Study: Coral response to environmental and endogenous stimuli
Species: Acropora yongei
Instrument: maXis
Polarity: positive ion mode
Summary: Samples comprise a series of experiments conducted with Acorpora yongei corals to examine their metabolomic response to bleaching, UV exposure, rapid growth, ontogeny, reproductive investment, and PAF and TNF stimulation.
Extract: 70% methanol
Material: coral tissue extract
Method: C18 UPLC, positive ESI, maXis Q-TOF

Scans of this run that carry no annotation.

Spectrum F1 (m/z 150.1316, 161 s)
Major (10-100%): 94.064, 116.931, 120.082, 134.097, 135.106, 136.109, 139.101, 150.131. Minor (0-10%): 91.053, 93.069, 103.051, 105.053, 118.076, 121.082, 122.966, 134.903, 136.129, 148.112.

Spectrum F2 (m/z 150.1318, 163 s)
Major (10-100%): 120.084, 134.098, 135.105, 150.129. Minor (0-10%): 91.055, 93.071, 107.074, 108.094, 116.933, 117.058, 119.073, 120.137, 121.084, 133.090, 134.141, 134.943, 136.006, 136.057, 136.109, 136.908, 137.103, 138.932.

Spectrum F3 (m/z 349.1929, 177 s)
Major (10-100%): 132.100, 137.964, 151.147, 154.986, 164.110, 169.013, 188.013, 190.933, 192.913, 210.114, 212.863, 231.936, 231.958, 234.901, 235.096, 236.903, 238.870, 238.904, 238.947, 255.880, 267.918, 275.945, 280.790, 285.222, 290.907, 291.892, 297.893, 302.206, 312.150, 313.209, 334.917, 341.221, 341.880.

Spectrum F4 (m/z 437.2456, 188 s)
Major (10-100%): 135.000, 186.127, 189.038, 189.073, 205.013, 205.084, 209.987, 213.008, 236.052, 243.054, 250.141, 255.079, 257.986, 266.065, 268.920, 275.090, 292.114, 294.301, 297.815, 303.869, 304.119, 315.881, 322.945, 325.985, 329.180, 333.836, 336.876, 338.723, 347.878, 354.708, 358.998, 362.850, 373.843, 400.861, 404.399, 413.927.

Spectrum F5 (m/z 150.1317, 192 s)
Major (10-100%): 117.068, 119.075, 120.082, 121.084, 134.096, 135.105, 136.107. Minor (0-10%): 92.049, 94.058, 94.072, 97.992, 104.005, 106.067, 107.076, 108.960, 115.057, 123.961, 124.971, 130.875, 134.146, 134.938, 135.938, 137.115, 148.114.

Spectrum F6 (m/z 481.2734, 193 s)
Major (10-100%): 118.982, 124.078, 145.062, 149.012, 204.979, 205.039, 250.957, 251.036, 251.105, 257.012, 266.104, 283.079, 293.128, 295.162, 306.121, 308.917, 316.133, 318.945, 337.859, 339.815, 340.736, 347.826, 349.417, 350.835, 352.866, 367.158, 377.186, 377.840, 384.905, 398.116, 416.843, 439.261, 463.915, 476.363.

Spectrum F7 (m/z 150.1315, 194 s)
Major (10-100%): 106.065, 107.072, 120.082, 134.096, 135.104, 136.105, 150.129. Minor (0-10%): 87.967, 94.068, 104.056, 105.063, 115.058, 119.074, 121.077, 121.084, 122.014, 122.085, 122.104, 132.081, 134.125, 134.943, 137.027, 137.113, 148.110.

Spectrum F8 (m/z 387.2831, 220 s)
Major (10-100%): 113.062, 178.122, 205.132, 206.135, 275.883, 304.883, 333.923, 341.211, 353.873, 370.874. Minor (0-10%): 138.063, 139.077, 159.938, 163.110, 172.958, 179.004, 180.121, 198.083, 201.083, 227.061, 242.028, 256.122, 257.028, 260.938, 267.056, 283.106, 284.957, 292.903, 297.811, 314.853, 316.841, 319.183, 331.912, 334.859, 352.874, 373.881.

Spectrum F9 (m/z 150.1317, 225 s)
Major (10-100%): 107.071, 120.081, 134.097, 135.104, 136.107, 150.129. Minor (0-10%): 90.903, 91.054, 93.067, 95.071, 96.864, 97.992, 106.063, 108.090, 110.936, 119.077, 121.084, 121.935, 122.062, 122.097, 133.083, 134.942, 135.079, 136.077, 136.166, 136.868, 137.001, 144.946, 148.109.

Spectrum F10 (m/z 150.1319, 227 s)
Major (10-100%): 107.071, 120.083, 122.025, 134.096, 135.105, 136.107. Minor (0-10%): 49.001, 91.051, 94.068, 96.014, 104.050, 105.056, 106.069, 107.088, 115.052, 118.064, 121.088, 133.088, 135.968, 136.145, 136.970, 137.061, 137.114, 137.147, 148.114.

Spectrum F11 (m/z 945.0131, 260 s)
Major (10-100%): 208.134, 272.186, 324.144, 385.182, 437.049, 464.185, 662.022, 698.782, 733.682, 752.839, 764.729, 767.693, 774.623, 816.654, 826.877, 844.638, 922.697, 928.340, 942.174.

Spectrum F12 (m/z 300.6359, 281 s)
Major (10-100%): 103.051, 105.071, 131.993, 135.115, 160.979, 179.076, 197.204, 208.101, 209.952, 212.091, 215.134, 220.122, 221.118, 226.123, 231.135, 235.123, 244.130, 253.189, 264.159, 273.100, 283.116, 289.155.

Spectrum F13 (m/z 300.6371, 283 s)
Major (10-100%): 141.027, 153.023, 155.075, 159.081, 178.998, 187.113, 197.915, 203.151, 204.133, 207.055, 207.087, 213.130, 214.096, 228.112, 233.099, 243.125, 244.132, 245.121, 247.032, 247.861, 253.137.

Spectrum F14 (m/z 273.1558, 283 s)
Major (10-100%): 107.084, 113.987, 121.103, 147.118, 148.126, 152.956, 168.091, 174.995, 183.095, 190.085, 203.932, 206.117, 216.098, 219.034, 224.928, 231.137, 235.129, 239.976, 245.133, 253.140, 271.185.

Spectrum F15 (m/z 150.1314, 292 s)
Major (10-100%): 134.097, 135.105, 136.109, 150.128. Minor (0-10%): 91.053, 93.069, 103.051, 104.050, 106.065, 107.010, 107.076, 115.053, 118.063, 119.078, 120.080, 121.087, 122.012, 122.095, 136.134, 137.979, 138.135.

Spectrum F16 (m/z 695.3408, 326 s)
Major (10-100%): 178.089, 181.084, 181.124, 252.090, 253.977, 267.151, 275.166, 327.892, 339.181, 347.092, 351.160, 351.261, 379.835, 455.101, 458.828, 494.273, 504.059, 519.188, 533.266, 537.278, 544.814, 546.241, 548.895, 549.805, 556.803, 560.826, 568.392, 570.895, 592.852, 605.361, 617.165, 623.211, 656.672, 692.311, 692.741, 693.464.

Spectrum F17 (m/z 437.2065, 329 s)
Major (10-100%): 109.100, 121.068, 123.041, 141.051, 164.919, 198.960, 207.061, 209.082, 240.924, 242.917, 255.053, 264.179, 265.173, 277.104, 292.171, 295.152, 304.116, 308.826, 309.204, 312.242, 314.211, 321.206, 337.837, 342.952, 351.212, 359.148, 363.184, 370.882, 376.205, 379.214, 379.241, 379.850, 391.178, 401.199, 402.867, 419.183.

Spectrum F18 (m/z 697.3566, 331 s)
Major (10-100%): 135.002, 175.147, 189.128, 191.060, 276.130, 292.978, 312.153, 321.056, 323.127, 357.172, 377.267, 383.228, 397.230, 409.175, 415.016, 438.839, 439.244, 440.977, 458.282, 522.808, 531.122, 535.288, 535.327, 552.827, 558.677, 563.302, 564.327, 574.304, 578.781, 611.018, 622.380, 636.380, 640.438, 650.748, 695.350, 695.468.

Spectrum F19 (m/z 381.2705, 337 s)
Major (10-100%): 95.088, 107.089, 111.004, 121.066, 126.975, 135.079, 137.054, 150.139, 162.009, 163.074, 165.124, 193.079, 204.891, 205.116, 207.124, 209.900, 212.913, 214.994, 223.912, 224.923, 229.111, 237.974, 259.202, 266.903, 273.110, 277.213, 295.142, 296.929, 305.210, 320.190, 320.903, 336.883, 337.216, 367.368, 370.805, 379.230.

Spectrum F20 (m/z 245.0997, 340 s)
Major (10-100%): 98.974, 107.085, 110.977, 112.995, 114.031, 117.041, 123.041, 124.032, 124.991, 128.986, 135.044, 135.082, 136.993, 139.051, 140.029, 141.039, 143.990, 144.980, 147.039, 155.005, 158.995, 169.050, 172.072, 173.014, 178.065, 180.964, 185.012, 188.969, 191.038, 203.106, 203.148, 217.083, 226.247, 227.074, 230.076, 235.060.

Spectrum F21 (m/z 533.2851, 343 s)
Major (10-100%): 109.108, 135.116, 141.091, 153.062, 203.057, 221.080, 223.105, 277.177, 301.180, 306.205, 307.163, 307.893, 330.879, 338.163, 342.863, 345.425, 347.185, 359.069, 365.060, 370.859, 371.214, 380.933, 383.283, 394.869, 403.243, 419.208, 429.452, 430.905, 433.304, 433.926, 447.277, 448.384, 468.844, 487.816, 528.947, 531.302.

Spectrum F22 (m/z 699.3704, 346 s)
Major (10-100%): 117.066, 121.101, 133.104, 135.081, 136.131, 141.081, 169.104, 185.134, 199.151, 251.105, 257.225, 267.209, 279.192, 285.232, 287.192, 305.123, 307.156, 307.222, 311.142, 315.043, 337.168, 355.146, 358.145, 377.259, 378.021, 437.196, 439.169, 458.708, 475.226, 487.126, 502.357, 521.257, 526.833, 626.767, 637.309, 654.185.

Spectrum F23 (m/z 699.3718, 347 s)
Major (10-100%): 110.033, 128.953, 135.002, 149.094, 159.118, 189.128, 219.101, 240.161, 282.985, 293.049, 312.991, 317.077, 321.169, 373.234, 378.040, 394.000, 395.107, 398.755, 413.246, 434.058, 437.190, 457.162, 469.106, 480.232, 485.958, 514.811, 523.795, 524.301, 533.271, 534.273, 543.726, 553.824, 555.263, 563.802, 651.713, 690.849.

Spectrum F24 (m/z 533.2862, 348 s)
Major (10-100%): 133.067, 156.033, 185.034, 191.027, 211.205, 215.020, 217.126, 251.096, 259.093, 265.144, 273.119, 276.121, 277.111, 292.893, 305.223, 310.920, 317.177, 321.170, 337.160, 343.110, 352.810, 356.081, 365.238, 367.165, 372.228, 377.190, 403.210, 409.847, 413.910, 439.782, 445.287, 445.329, 519.373, 520.939, 531.232, 531.281.

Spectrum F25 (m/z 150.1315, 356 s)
Major (10-100%): 120.082, 134.098, 135.104, 136.108, 150.130. Minor (0-10%): 57.038, 91.060, 93.069, 94.065, 104.006, 106.066, 107.071, 108.081, 115.053, 116.127, 118.063, 119.075, 121.994, 122.096, 133.088, 134.165, 135.964, 136.957, 137.113, 148.113.

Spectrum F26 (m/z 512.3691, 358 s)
Major (10-100%): 90.973, 104.106, 132.104, 135.114, 148.119, 161.136, 197.070, 259.205, 265.096, 277.108, 277.167, 283.056, 298.922, 299.194, 308.050, 309.894, 314.155, 334.987, 362.866, 379.819, 399.842, 408.838, 417.511, 422.814, 426.965, 430.257, 431.984, 432.166, 453.219, 453.278, 464.100, 464.344, 475.465, 479.253, 491.247, 510.316.

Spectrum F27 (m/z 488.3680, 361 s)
Major (10-100%): 104.107, 106.108, 132.101, 145.016, 156.068, 171.066, 185.050, 205.079, 237.096, 252.144, 253.137, 264.169, 286.939, 302.147, 308.906, 317.131, 324.944, 338.162, 343.833, 345.229, 355.244, 357.837, 359.892, 377.178, 381.135, 391.150, 391.244, 412.855, 416.839, 418.075, 424.173, 430.872, 452.274, 453.281, 461.303, 471.887.

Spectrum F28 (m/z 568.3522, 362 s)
Major (10-100%): 59.963, 175.032, 184.073, 185.075, 199.025, 308.144, 460.300, 566.339. Minor (0-10%): 125.000, 163.069, 181.095, 219.096, 223.028, 235.103, 251.090, 253.099, 275.057, 278.105, 313.174, 340.175, 341.159, 357.156, 367.204, 374.894, 378.161, 379.059, 379.214, 380.230, 386.856, 388.176, 393.219, 428.834, 435.802, 470.760, 497.308, 566.391.

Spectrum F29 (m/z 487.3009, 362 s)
Major (10-100%): 140.145, 145.098, 152.986, 170.959, 189.013, 222.906, 255.120, 257.098, 261.093, 288.124, 292.893, 300.896, 306.863, 313.174, 328.083, 331.828, 339.009, 341.858, 355.222, 356.186, 360.912, 370.866, 370.893, 371.898, 375.233, 375.295, 377.221, 383.840, 387.174, 409.211, 423.849, 429.217, 431.231, 448.186, 449.278, 480.442.

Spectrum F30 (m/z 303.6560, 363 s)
Major (10-100%): 96.057, 109.100, 110.102, 111.077, 111.117, 121.099, 125.100, 137.138, 139.011, 161.971, 162.087, 165.086, 182.934, 184.073, 191.024, 197.053, 205.133, 211.200, 212.235, 213.241, 226.900, 241.128, 242.074, 252.011, 262.922, 263.907, 265.131, 275.080, 281.932, 299.927. Minor (0-10%): 91.049, 91.858.

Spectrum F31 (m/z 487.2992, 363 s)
Major (10-100%): 152.155, 155.984, 165.088, 170.094, 179.070, 185.042, 202.063, 206.950, 228.994, 259.058, 267.049, 267.154, 274.002, 278.856, 295.200, 305.141, 312.903, 319.194, 325.231, 326.879, 359.809, 364.877, 374.840, 381.228, 381.897, 395.460, 400.872, 405.913, 413.275, 423.800, 425.210, 443.278, 449.303, 451.301, 462.925, 485.191.

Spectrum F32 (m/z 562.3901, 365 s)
Major (10-100%): 104.108, 105.110, 123.080, 132.102, 133.109, 157.107, 178.104, 220.944, 235.118, 237.111, 239.930, 252.144, 259.083, 299.955, 308.899, 310.318, 333.207, 463.186, 503.197, 506.309, 509.201, 531.127, 546.357. Minor (0-10%): 209.108, 231.900, 254.736, 275.166, 303.158, 387.267, 403.211, 419.281, 432.749, 497.881, 505.328, 519.823, 559.412.

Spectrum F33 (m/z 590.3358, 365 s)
Major (10-100%): 104.104, 105.102, 107.972, 133.090, 146.982, 147.133, 147.988, 309.172, 331.096, 506.842, 531.250, 532.248, 590.333. Minor (0-10%): 219.125, 229.147, 289.135, 321.163, 333.167, 339.067, 351.220, 377.248, 378.834, 385.277, 386.253, 388.870, 407.261, 423.865, 445.275, 458.806, 468.806, 482.001, 531.327, 534.329, 541.178, 548.377, 587.379.

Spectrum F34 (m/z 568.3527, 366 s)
Major (10-100%): 104.107, 184.074, 568.346. Minor (0-10%): 105.109, 118.083, 124.999, 135.003, 153.055, 155.075, 166.067, 181.083, 184.131, 185.078, 186.075, 191.074, 197.026, 200.034, 207.139, 216.924, 258.112, 267.118, 291.139, 377.225, 378.239, 398.907, 401.471, 404.187, 433.284, 434.806, 451.242, 480.796, 550.331, 551.355, 552.350, 565.397, 566.330.

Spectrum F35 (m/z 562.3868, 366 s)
Major (10-100%): 52.030, 104.108, 105.112, 132.102, 133.103, 145.066, 146.104, 178.107, 202.140, 203.096, 209.117, 225.108, 246.923, 268.206, 292.917, 296.189, 334.164, 335.220, 359.213, 359.251, 399.213, 473.826, 522.804, 559.331. Minor (0-10%): 94.039, 235.133, 237.109, 242.914, 245.146, 267.131, 347.255, 386.856, 391.202, 402.932, 428.855, 504.290.

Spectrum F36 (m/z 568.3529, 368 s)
Major (10-100%): 104.107, 107.084, 125.000, 159.051, 184.074, 185.079, 186.075, 197.135, 237.112, 240.915, 279.911, 285.132, 288.929, 291.186, 320.137, 326.942, 339.170, 351.242, 360.924, 367.841, 390.089, 390.124, 393.346, 400.857, 414.296, 431.277, 443.392, 457.159, 479.262, 483.344, 483.825, 550.309, 551.329, 565.372, 566.380. Minor (0-10%): 281.104.

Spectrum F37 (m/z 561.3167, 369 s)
Major (10-100%): 104.108, 132.105, 155.100, 161.020, 193.117, 218.925, 221.154, 223.105, 223.147, 233.199, 236.132, 269.220, 294.097, 305.203, 306.979, 318.217, 321.170, 329.100, 335.259, 347.180, 360.878, 395.238, 404.155, 405.793, 407.249, 433.134, 445.221, 452.248, 465.451, 468.793, 480.979, 499.329, 501.310, 502.273, 517.231, 527.268.

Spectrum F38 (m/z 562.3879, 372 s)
Major (10-100%): 104.107, 132.103. Minor (0-10%): 103.044, 105.111, 106.113, 133.106, 143.093, 145.098, 153.097, 155.090, 159.116, 169.107, 178.116, 191.071, 220.937, 234.136, 237.102, 241.152, 249.116, 252.141, 253.153, 263.165, 265.037, 295.142, 344.930, 377.152, 385.284, 391.111, 451.293, 489.281, 503.358, 544.349, 548.406, 556.747, 559.573, 560.175.

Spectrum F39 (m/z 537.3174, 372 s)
Major (10-100%): 183.096, 205.079, 207.093, 219.114, 221.127, 242.914, 247.141, 262.929, 268.212, 274.147, 279.159, 298.248, 311.177, 313.171, 323.153, 324.155, 335.001, 335.212, 336.197, 347.155, 353.140, 361.162, 363.173, 374.882, 394.843, 403.839, 410.239, 418.186, 421.170, 434.880, 436.979, 455.246, 474.862, 476.347, 477.298, 503.304.

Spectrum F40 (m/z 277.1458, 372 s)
Major (10-100%): 121.025, 121.992, 131.002, 149.023, 149.048, 152.947, 152.964, 156.039, 162.973, 169.086, 189.087, 194.914, 198.938, 201.069, 207.139, 210.948, 212.919, 221.121, 230.922, 231.056, 246.966, 249.123, 252.046, 252.960, 252.982, 272.880. Minor (0-10%): 99.986, 180.948, 190.139, 194.933, 201.007, 204.928, 234.014, 243.057, 247.123, 259.023.
